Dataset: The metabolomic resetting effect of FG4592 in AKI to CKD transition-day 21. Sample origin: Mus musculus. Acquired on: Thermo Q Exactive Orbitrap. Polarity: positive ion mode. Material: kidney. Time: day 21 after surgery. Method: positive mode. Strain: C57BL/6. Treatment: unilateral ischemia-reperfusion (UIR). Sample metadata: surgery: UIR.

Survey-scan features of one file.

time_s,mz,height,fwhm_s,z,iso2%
462,263.1,4.3e5,9,-,-
462,206.1,2.7e5,11,-,-
462,169.1,2.2e5,20,-,-
462,117.1,2.0e5,6,-,-
464,169.1,1.5e6,6,1,-
464,113.0,1.3e6,15,-,-
464,217.1,4.1e5,8,-,-
464,222.1,2.4e5,40,-,-
464,133.1,1.8e5,12,-,-
465,169.1,2.6e6,5,1,-
465,188.1,1.2e6,5,1,5
465,136.1,6.4e5,9,-,-
465,289.1,3.6e5,6,-,-
465,167.1,1.6e5,28,-,-
467,226.1,1.6e6,5,1,-
467,128.1,7.9e5,23,-,-
467,188.1,5.1e5,6,1,11
467,127.1,4.7e5,5,-,-
467,160.1,4.1e5,15,-,-
467,267.2,2.7e5,8,-,-
467,112.0,2.4e5,11,-,-
467,312.2,2.3e5,9,-,-
468,205.1,2.0e6,23,-,-
468,113.0,1.3e6,12,-,-
468,194.1,7.8e5,8,1,12
468,136.1,7.3e5,9,-,-
468,126.1,3.2e5,6,-,-
468,292.2,3.2e5,17,-,-
468,292.4,2.4e5,12,-,-
468,284.2,2.2e5,5,-,-
468,328.2,2.0e5,6,-,-
468,179.1,2.0e5,6,-,-
468,125.1,1.8e5,17,-,-
470,180.1,2.8e6,6,1,6
470,171.1,1.8e6,8,-,-
470,118.1,1.1e6,6,-,-
470,105.0,9.9e5,6,-,-
470,181.1,2.6e5,8,-,-
470,131.1,2.5e5,6,-,-
470,137.1,1.8e5,22,-,-
